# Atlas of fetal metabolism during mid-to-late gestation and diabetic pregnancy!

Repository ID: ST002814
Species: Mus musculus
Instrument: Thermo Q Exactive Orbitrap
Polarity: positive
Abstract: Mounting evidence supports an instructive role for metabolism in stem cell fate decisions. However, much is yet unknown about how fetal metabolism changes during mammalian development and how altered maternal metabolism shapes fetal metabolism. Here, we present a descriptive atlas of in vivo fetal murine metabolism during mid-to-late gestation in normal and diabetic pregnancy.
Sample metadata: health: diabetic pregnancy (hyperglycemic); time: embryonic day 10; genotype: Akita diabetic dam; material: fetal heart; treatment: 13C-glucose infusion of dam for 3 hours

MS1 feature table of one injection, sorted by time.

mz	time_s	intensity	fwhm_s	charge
109.9968	453	9.0e4	25	-
127.0193	453	8.3e4	25	-
985.1289	453	7.9e4	22	1
126.0020	453	7.4e4	22	-
126.0285	453	6.0e4	25	-
110.0396	453	5.9e4	25	-
751.0945	453	5.4e4	22	-
126.0119	453	4.7e4	19	-
189.1235	453	4.7e4	31	-
110.0589	453	4.4e4	22	-
503.0619	453	3.9e4	22	-
131.0473	453	3.2e4	28	-
629.0750	453	3.2e4	22	-
520.0862	453	2.7e4	19	-
225.1234	453	2.2e4	22	-
206.0667	453	2.2e4	38	-
385.2085	453	2.0e4	16	-
362.0523	453	1.9e4	19	-
84.0451	457	2.7e5	16	-
321.1149	457	2.6e5	31	1
147.0685	457	1.9e5	22	-
360.0562	457	1.5e5	25	-
126.0261	457	1.4e5	22	-
126.0063	457	1.3e5	19	-
147.0624	457	1.1e5	19	-
111.0269	457	7.5e4	22	-
272.0911	457	6.1e4	22	-
719.1050	457	6.1e4	22	-
351.0801	457	4.9e4	22	-
844.1192	457	4.5e4	16	-
723.1141	457	4.4e4	22	-
725.1960	457	4.4e4	31	-
673.5913	457	3.8e4	13	-
647.1348	457	3.6e4	16	-
130.0688	457	3.5e4	12	-
161.0922	457	3.1e4	22	-
206.0484	457	3.0e4	19	-
246.0223	457	2.9e4	28	-
130.0295	457	2.2e4	12	-
358.1642	460	2.6e5	31	-
293.1455	460	2.6e5	22	1
278.1247	460	2.3e5	28	1
92.0171	460	2.2e5	25	-
559.1586	460	1.7e5	25	1
101.0715	460	1.6e5	28	1
789.1311	460	1.4e5	25	1
469.0762	460	1.1e5	22	-
594.0909	460	1.1e5	22	-
73.7902	460	9.8e4	16	-
171.0766	460	9.0e4	28	-
136.0616	460	8.4e4	28	-
126.0393	460	7.5e4	25	-
156.0699	460	7.0e4	38	-
522.1207	460	6.8e4	22	-
757.0828	460	6.7e4	31	-
598.0998	460	6.5e4	22	-
110.0145	460	6.0e4	16	-
110.0416	460	4.2e4	16	-
111.0247	460	3.3e4	25	-
244.1657	460	3.2e4	22	-
163.0614	460	3.2e4	25	-
506.1263	460	3.0e4	16	-
73.9017	460	2.1e4	16	-
110.0126	460	2.1e4	25	-
110.0439	460	2.1e4	16	-
365.2074	460	1.8e4	25	-
252.1444	460	1.7e4	16	-
190.1187	463	1.8e5	25	-
147.0845	463	1.7e5	22	-
147.1018	463	1.5e5	22	-
123.0556	463	1.3e5	28	-
147.0649	463	1.1e5	25	-
426.0477	463	7.3e4	31	-
914.1453	463	6.5e4	25	1
116.1073	463	5.9e4	22	-
219.0402	463	5.7e4	22	-
367.1504	463	4.6e4	25	-
542.0689	463	4.5e4	19	-
130.0332	463	3.7e4	22	-
721.1013	463	2.8e4	16	-
272.0798	463	2.7e4	25	-
494.1394	463	2.7e4	16	-
212.1088	463	2.7e4	25	-
633.1198	463	2.7e4	12	-
473.0853	463	2.6e4	13	-
75.0316	463	2.4e4	19	-
208.1182	463	2.2e4	16	-
147.0595	466	2.1e5	25	-
147.0527	466	1.8e5	25	-
258.0756	466	1.0e5	25	-
212.0850	466	9.2e4	59	-
212.0868	466	6.8e4	22	-
156.0717	466	6.5e4	37	-
323.1449	466	5.5e4	22	-
130.0658	466	5.1e4	25	-
116.0346	466	5.0e4	25	-
508.1045	466	4.4e4	22	-
156.0493	466	3.7e4	28	-
242.0807	466	3.1e4	19	-
173.0922	466	2.7e4	31	-
